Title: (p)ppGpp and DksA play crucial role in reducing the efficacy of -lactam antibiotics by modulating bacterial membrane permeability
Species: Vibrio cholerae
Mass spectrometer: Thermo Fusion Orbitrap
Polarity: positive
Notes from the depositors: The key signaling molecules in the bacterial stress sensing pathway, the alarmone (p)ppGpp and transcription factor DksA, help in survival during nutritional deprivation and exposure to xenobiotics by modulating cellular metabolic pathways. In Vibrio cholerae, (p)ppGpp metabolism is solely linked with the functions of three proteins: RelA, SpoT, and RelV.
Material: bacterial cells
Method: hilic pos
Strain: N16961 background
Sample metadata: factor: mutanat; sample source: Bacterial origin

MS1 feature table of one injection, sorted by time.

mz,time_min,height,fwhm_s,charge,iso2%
533.3797,2.90,5.4e4,7,-,-
543.2046,2.90,4.2e4,7,-,-
184.1444,2.90,4.8e3,44,-,-
98.0966,2.90,4.8e3,11,-,-
318.2024,2.93,4.6e4,14,1,-
573.8173,2.93,2.4e4,9,-,-
411.9756,2.93,2.2e4,9,-,-
559.8407,2.93,1.9e4,9,-,-
649.7473,2.93,1.6e4,7,-,-
633.7733,2.93,1.5e4,9,-,-
577.8119,2.93,1.4e4,7,-,-
725.6771,2.93,1.2e4,7,-,-
651.7446,2.93,1.2e4,7,-,-
647.7495,2.93,1.1e4,7,-,-
709.7029,2.93,1.0e4,7,-,-
284.0529,2.93,8.3e3,7,-,-
783.6354,2.93,7.2e3,7,-,-
356.1583,2.93,6.4e3,9,-,-
584.8624,2.93,4.6e3,7,-,-
427.9497,2.96,5.4e4,9,-,-
499.8847,2.96,5.1e4,9,-,-
409.9782,2.96,5.0e4,9,-,-
501.8820,2.96,4.6e4,9,-,-
418.2185,2.96,4.1e4,9,-,-
168.0655,2.96,3.9e4,7,-,-
483.9108,2.96,3.4e4,9,-,-
320.1454,2.96,2.8e4,9,-,-
485.9080,2.96,2.8e4,9,-,-
575.8146,2.96,2.7e4,9,-,-
144.0656,2.96,2.7e4,9,-,-
452.9711,2.96,2.2e4,9,-,-
557.8433,2.96,2.0e4,9,-,-
403.2553,2.96,1.9e4,18,-,-
503.8794,2.96,1.4e4,7,-,-
723.6798,2.96,1.1e4,7,-,-
635.7705,2.96,1.0e4,7,-,-
429.9476,2.96,1.0e4,7,-,-
707.7058,2.96,1.0e4,7,-,-
510.9298,2.96,7.4e3,7,-,-
413.2760,2.96,7.1e3,18,-,-
115.1231,2.96,7.0e3,12,-,-
143.1180,2.98,3.9e4,16,-,-
328.2231,2.98,3.8e4,18,1,-
294.1447,2.98,2.5e4,7,-,-
385.3426,2.98,2.2e4,12,-,-
162.0583,2.98,2.0e4,7,-,-
318.1911,2.98,1.1e4,14,-,-
855.5761,2.98,6.4e3,18,-,-
616.9695,2.98,6.1e3,11,-,-
172.1525,2.98,4.8e3,16,-,-
366.1793,2.98,4.6e3,11,-,-
99.0805,2.98,4.5e3,14,-,-
397.1850,3.01,5.1e4,7,-,-
244.2635,3.01,3.1e4,7,-,-
226.0823,3.01,2.8e4,7,-,-
392.2182,3.01,2.5e4,12,-,-
443.2864,3.01,1.5e4,11,-,-
435.1408,3.01,1.3e4,7,-,-
408.6261,3.01,1.0e4,51,-,-
866.5254,3.01,9.4e3,16,-,-
880.5021,3.01,8.3e3,9,-,-
803.7371,3.01,7.7e3,18,-,-
306.1464,3.01,6.5e3,7,-,-
847.5935,3.01,5.1e3,7,-,-
844.6345,3.01,4.9e3,16,-,-
127.0727,3.04,1.9e4,12,-,-
840.6405,3.04,1.2e4,14,-,-
324.1556,3.04,8.5e3,9,-,-
864.5280,3.04,8.3e3,19,-,-
821.7084,3.04,8.2e3,35,-,-
361.7124,3.04,7.7e3,37,-,-
779.8494,3.04,7.0e3,23,-,-
433.2658,3.04,6.8e3,7,-,-
463.2554,3.04,5.8e3,9,-,-
365.7073,3.04,4.6e3,7,-,-
473.2647,3.07,5.6e4,7,-,-
304.1867,3.07,5.6e4,9,1,-
231.1703,3.07,4.8e4,11,-,-
389.2395,3.07,4.3e4,9,-,-
134.0325,3.07,1.5e4,18,-,-
342.1427,3.07,1.4e4,9,-,-
291.2280,3.07,1.3e4,11,-,-
171.0279,3.07,1.2e4,14,-,-
152.0046,3.07,8.0e3,14,-,-
377.2629,3.07,5.8e3,37,-,-
716.5226,3.07,5.6e3,21,-,-
399.2603,3.10,3.6e4,9,-,-
364.1867,3.10,2.2e4,7,-,-
444.2819,3.10,1.4e4,7,-,-
415.1016,3.10,1.4e4,19,-,-
419.2502,3.10,1.0e4,7,-,-
215.1389,3.10,7.2e3,11,-,-
377.1456,3.13,5.8e4,27,1,-
263.1391,3.13,5.8e4,7,-,-
334.1973,3.13,4.0e4,7,-,-
457.2480,3.13,4.0e4,9,-,-
150.1125,3.13,3.7e4,7,-,-
657.3931,3.13,3.6e4,9,-,-
274.1761,3.13,3.3e4,9,-,-
200.2373,3.13,3.0e4,7,-,-
416.2505,3.13,2.6e4,7,-,-
375.2239,3.13,2.6e4,7,-,-
328.1269,3.13,2.2e4,9,-,-
383.1691,3.13,2.0e4,7,-,-
429.2709,3.13,1.9e4,9,-,-
314.2075,3.13,1.9e4,7,-,-
439.2915,3.13,1.3e4,9,-,-
136.0216,3.13,1.2e4,191,-,-
238.9929,3.13,1.2e4,11,-,-
472.3217,3.13,1.2e4,21,2,-
402.2340,3.13,1.1e4,7,-,-
415.2551,3.13,1.1e4,7,-,-
342.2639,3.13,9.9e3,23,-,-
214.2529,3.13,9.8e3,7,-,-
520.2763,3.13,9.3e3,9,-,-
385.2446,3.13,9.1e3,9,-,-
260.1856,3.13,8.5e3,23,-,-
490.2871,3.13,7.5e3,7,-,-
312.9255,3.13,7.1e3,9,-,-
578.3174,3.13,4.9e3,101,-,-
203.1390,3.16,6.4e4,7,-,-
453.3436,3.16,5.5e4,30,2,-
121.0397,3.16,5.4e4,7,-,-
320.1817,3.16,4.9e4,7,-,-
254.9668,3.16,4.6e4,12,-,-
246.1448,3.16,4.5e4,5,-,-
260.1605,3.16,4.3e4,7,-,-
189.1234,3.16,3.3e4,7,-,-
460.2769,3.16,2.8e4,9,-,-
331.1977,3.16,2.6e4,9,-,-
456.2817,3.16,2.3e4,7,-,-
300.1918,3.16,2.1e4,9,-,-
294.1448,3.16,2.0e4,9,-,-
330.2024,3.16,2.0e4,7,-,-
140.0473,3.16,1.9e4,7,-,-
490.2648,3.16,1.7e4,154,-,-
425.2759,3.16,1.3e4,11,-,-
328.8994,3.16,1.3e4,14,-,-
430.2662,3.16,1.2e4,7,-,-
486.2922,3.16,1.1e4,7,-,-
298.1157,3.16,9.3e3,14,-,-
170.1036,3.16,8.3e3,12,-,-
330.8969,3.16,8.1e3,9,-,-
500.3081,3.16,7.3e3,7,-,-
530.3186,3.16,6.5e3,9,-,-
572.3402,3.16,6.1e3,9,-,-
276.1554,3.19,3.1e4,9,-,-
302.1497,3.19,1.1e4,11,-,-
113.0477,3.19,8.9e3,12,-,-
256.9649,3.19,6.7e3,9,-,-
252.1805,3.19,6.0e3,57,-,-
484.2542,3.22,4.3e4,172,-,-
293.2435,3.22,4.0e4,18,-,-
477.3091,3.22,2.5e4,11,1,-
228.2322,3.22,1.4e4,290,-,-
505.1835,3.22,9.4e3,55,-,-
339.1412,3.22,9.0e3,12,-,-
255.2430,3.22,7.8e3,50,-,-
314.1114,3.22,7.4e3,9,-,-
262.1802,3.22,6.2e3,25,-,-
359.9833,3.22,5.9e3,18,-,-
550.6287,3.22,4.9e3,9,-,-
394.3468,3.22,4.8e3,37,-,-
427.3784,3.22,4.5e3,16,-,-
262.7580,3.25,4.6e4,9,-,-
246.2428,3.25,3.3e4,11,-,-
680.4803,3.25,3.2e4,172,-,-
260.7608,3.25,3.1e4,11,-,-
139.9147,3.25,2.1e4,21,-,-
412.6206,3.25,2.1e4,7,-,-
96.9219,3.25,1.7e4,12,-,-
817.7137,3.25,1.6e4,9,-,-
396.6466,3.25,1.5e4,11,-,-
318.7195,3.25,1.5e4,9,-,-
287.7798,3.25,1.5e4,11,-,-
838.6433,3.25,1.4e4,37,-,-
213.8472,3.25,1.3e4,11,-,-
259.1037,3.25,1.2e4,11,-,-
777.8519,3.25,1.1e4,11,-,-
818.3595,3.25,1.1e4,53,1,-
347.7358,3.25,1.1e4,7,-,-
289.7772,3.25,1.0e4,23,-,-
361.7123,3.25,9.9e3,7,-,-
354.2851,3.25,9.8e3,81,-,-
866.5249,3.25,9.7e3,7,-,-
845.5956,3.25,9.5e3,7,-,-
862.5311,3.25,8.4e3,7,-,-
95.0241,3.25,7.8e3,69,-,-
480.2804,3.25,7.7e3,48,-,-
404.8293,3.25,7.3e3,12,-,-
448.2542,3.25,7.2e3,55,-,-
601.3560,3.25,7.0e3,7,-,-
231.1339,3.25,6.9e3,11,-,-
495.6008,3.25,6.2e3,7,-,-
386.8582,3.25,5.7e3,11,-,-
701.4095,3.25,5.4e3,30,-,-
309.2467,3.25,5.4e3,48,-,-
502.2649,3.25,4.8e3,19,-,-
764.3487,3.25,4.6e3,14,-,-
171.1492,3.28,4.2e4,290,-,-
336.6906,3.28,3.2e4,9,-,-
320.7167,3.28,2.4e4,9,-,-
334.6934,3.28,2.3e4,9,-,-
394.6493,3.28,1.9e4,9,-,-
410.6232,3.28,1.8e4,11,-,-
322.7138,3.28,1.6e4,12,-,-
468.5817,3.28,1.6e4,11,-,-
247.0938,3.28,1.5e4,27,-,-
218.9432,3.28,1.2e4,23,-,-
363.7099,3.28,1.1e4,9,-,-
486.5531,3.28,9.4e3,7,-,-
218.1540,3.28,5.0e3,16,-,-
74.0602,3.31,3.4e4,11,-,-
200.1646,3.31,1.7e4,7,-,-
276.2534,3.31,5.4e3,41,-,-
418.9324,3.34,5.4e4,32,-,-
530.8388,3.34,3.3e4,9,-,-
420.9298,3.34,3.0e4,16,-,-
445.9513,3.34,2.2e4,32,-,-
512.8676,3.34,2.2e4,9,-,-
514.8649,3.34,2.1e4,14,-,-
604.7714,3.34,1.8e4,7,-,-
300.1375,3.34,1.7e4,28,-,-
662.7300,3.34,1.7e4,9,-,-
456.9064,3.34,1.3e4,30,-,-
588.7976,3.34,1.3e4,9,-,-
402.9584,3.34,1.2e4,30,-,-
567.2774,3.34,7.7e3,14,-,-
498.8911,3.34,7.5e3,5,-,-
680.7012,3.34,7.2e3,11,-,-
611.1848,3.34,6.3e3,117,-,-
429.9773,3.34,6.0e3,11,-,-
365.0026,3.37,4.8e4,32,-,-
382.9738,3.37,4.6e4,30,-,-
220.1179,3.37,4.0e4,11,-,-
407.9955,3.37,2.3e4,28,-,-
492.8649,3.37,8.6e3,16,-,-
691.0416,3.37,5.2e3,23,-,-
555.8604,3.37,4.6e3,18,-,-
359.2288,3.40,2.8e4,12,-,-
725.9904,3.40,1.3e4,25,-,-
242.1386,3.40,1.1e4,32,-,-
397.1847,3.40,6.9e3,12,-,-
202.1506,3.40,5.1e3,7,-,-
597.1066,3.43,4.4e4,23,-,-
390.1619,3.43,1.7e4,25,-,-
224.0778,3.43,1.3e4,23,-,-
381.9798,3.43,1.3e4,28,-,-
780.9484,3.43,9.1e3,26,-,-
136.9517,3.43,6.8e3,19,-,-
722.9897,3.46,6.3e4,26,1,-
707.0157,3.46,3.4e4,26,1,77
560.1545,3.46,3.3e4,21,-,-
573.1091,3.46,2.4e4,21,1,-
726.9837,3.46,1.9e4,23,-,-
796.9222,3.46,1.5e4,26,-,-
306.0317,3.46,1.4e4,25,-,-
136.6205,3.46,1.2e4,21,-,-
305.6192,3.46,1.2e4,21,-,-
137.0658,3.46,1.1e4,23,-,-
202.0114,3.46,9.1e3,14,-,-
634.0865,3.46,7.7e3,21,-,-
270.2649,3.46,7.5e3,19,-,-
306.9942,3.46,6.6e3,16,-,-
384.9717,3.46,6.2e3,25,-,-
215.2231,3.46,6.0e3,26,-,-
137.1398,3.46,6.0e3,19,-,-
298.2067,3.46,6.0e3,7,-,-
843.2045,3.46,5.9e3,14,-,-
995.0664,3.46,5.7e3,16,-,-
306.7285,3.46,4.6e3,18,-,-
314.1289,3.46,4.6e3,16,-,-
270.0854,3.49,5.3e4,25,1,9
271.0919,3.49,3.5e4,23,1,-
266.0884,3.49,2.8e4,23,-,-
202.9462,3.49,2.6e4,11,-,-
201.4183,3.49,2.6e4,11,-,-
901.1638,3.49,2.2e4,19,1,40
268.0757,3.49,2.1e4,25,-,-
346.9979,3.49,1.5e4,28,-,-
360.9946,3.49,1.4e4,11,-,-
137.0308,3.49,1.1e4,9,-,-
865.1873,3.49,1.0e4,19,-,-
283.0674,3.49,9.7e3,21,-,-
676.0761,3.49,9.6e3,21,-,-
346.2224,3.49,9.1e3,18,-,-
292.0671,3.49,8.3e3,19,-,-
306.9775,3.49,8.2e3,21,-,-
267.9191,3.49,7.7e3,19,-,-
269.0334,3.49,6.7e3,19,-,-
307.1126,3.49,6.2e3,18,-,-
652.0397,3.49,5.8e3,19,-,-
269.1441,3.49,5.4e3,18,-,-
839.2887,3.49,5.3e3,26,-,-
514.3233,3.49,4.9e3,9,-,-
289.2374,3.49,4.6e3,41,-,-
591.1196,3.51,4.6e4,16,1,-
310.0454,3.51,4.4e4,25,-,-
203.1772,3.51,4.4e4,12,-,-
153.0407,3.51,4.4e4,12,-,-
102.0914,3.51,3.8e4,26,-,-
158.1539,3.51,2.8e4,21,-,-
202.1535,3.51,1.7e4,12,-,-
296.2099,3.51,1.5e4,18,-,-
137.0256,3.51,1.5e4,11,-,-
315.1492,3.51,1.5e4,25,-,-
598.1104,3.51,1.2e4,21,-,-
590.1357,3.51,1.1e4,21,-,-
139.0525,3.51,1.0e4,14,-,-
750.0084,3.51,8.2e3,23,-,-
710.0162,3.51,7.7e3,21,-,-
202.1478,3.51,7.5e3,9,-,-
711.0105,3.51,7.4e3,25,-,-
202.2103,3.51,7.3e3,16,-,-
310.0513,3.51,7.1e3,23,-,-
762.9429,3.51,6.7e3,23,-,-
349.0285,3.51,6.2e3,14,-,-
282.0833,3.51,6.1e3,19,-,-
784.9433,3.51,5.9e3,23,-,-
262.0337,3.51,5.6e3,16,-,-
172.1525,3.51,5.3e3,23,-,-
693.0392,3.51,5.2e3,18,-,-
269.0470,3.51,4.5e3,14,-,-
633.0832,3.54,3.3e4,25,-,-
329.0258,3.54,2.5e4,28,-,-
366.9998,3.54,1.7e4,30,-,-
991.0707,3.54,1.6e4,23,1,105
110.0350,3.54,1.4e4,23,-,-
534.1688,3.54,1.1e4,19,-,-
119.0353,3.54,1.1e4,21,-,-
304.0444,3.54,9.2e3,21,-,-
653.0525,3.54,7.3e3,11,-,-
575.3186,3.54,5.6e3,11,-,-
752.0063,3.54,5.1e3,21,-,-
870.8542,3.54,4.6e3,21,-,-
322.0548,3.57,2.5e4,25,1,-
535.1532,3.57,2.4e4,19,1,-
175.0016,3.57,1.7e4,28,-,-
629.0753,3.57,1.6e4,12,-,-
975.0961,3.57,1.3e4,18,1,64
635.0633,3.57,1.2e4,23,-,-
635.0803,3.57,1.2e4,23,-,-
346.0031,3.57,1.1e4,26,-,-
392.0215,3.57,7.1e3,28,-,-
310.0394,3.57,6.8e3,21,-,-
137.0641,3.57,6.5e3,21,-,-
897.1557,3.57,6.0e3,9,-,-
760.9455,3.57,5.6e3,19,-,-
667.0313,3.57,4.8e3,7,-,-
313.1254,3.60,2.6e4,25,-,-
651.0366,3.60,2.2e4,23,-,-
615.0778,3.60,1.5e4,23,-,-
881.1611,3.60,1.1e4,19,-,-
308.4787,3.60,1.1e4,21,-,-
744.9716,3.60,5.4e3,23,-,-
343.1361,3.60,4.5e3,18,-,-
724.9867,3.63,5.0e4,26,-,-
385.3425,3.63,2.6e4,12,1,-
325.1255,3.63,2.5e4,23,-,-
284.0988,3.63,2.3e4,25,-,-
328.1381,3.63,1.4e4,21,-,-
404.1426,3.63,1.3e4,26,-,-
137.0262,3.63,1.2e4,21,-,-
137.4732,3.63,1.2e4,21,-,-
289.0544,3.63,1.1e4,23,-,-
652.0579,3.63,9.1e3,23,-,-
366.0060,3.63,7.5e3,25,-,-
307.1068,3.63,7.2e3,18,-,-
367.0561,3.63,7.2e3,25,-,-
187.1441,3.63,7.2e3,14,-,-
361.2082,3.63,6.6e3,18,-,-
561.1564,3.63,6.3e3,18,-,-
137.0606,3.63,6.1e3,25,-,-
75.0999,3.63,5.4e3,76,-,-
233.1496,3.66,4.2e4,12,-,-
509.8858,3.66,1.9e4,14,2,-
312.1303,3.66,1.2e4,21,-,-
383.9773,3.66,5.7e3,26,-,-
528.8636,3.66,5.6e3,12,-,-
137.0278,3.66,4.5e3,21,-,-
800.1068,3.69,2.3e4,9,1,49
799.9224,3.69,6.4e3,21,-,-
304.1869,3.69,5.4e3,14,-,-
203.1390,3.69,4.6e3,7,-,-
511.1941,3.69,4.6e3,67,-,-
532.0260,3.72,1.2e4,11,-,-
516.8623,3.72,8.5e3,14,-,-
800.9171,3.72,8.1e3,25,-,-
591.9816,3.72,7.8e3,7,-,-
429.9776,3.72,6.0e3,9,-,-
574.1409,3.72,5.3e3,7,-,-
389.2396,3.72,4.8e3,16,-,-
528.8417,3.75,2.0e4,12,-,-
162.0761,3.75,1.8e4,12,-,-
605.9586,3.75,1.6e4,9,-,-
442.1195,3.75,1.6e4,12,-,-
532.8365,3.75,1.5e4,9,-,-
454.9090,3.75,1.2e4,32,-,-
589.9846,3.75,1.2e4,7,-,-
607.9558,3.75,1.1e4,9,-,-
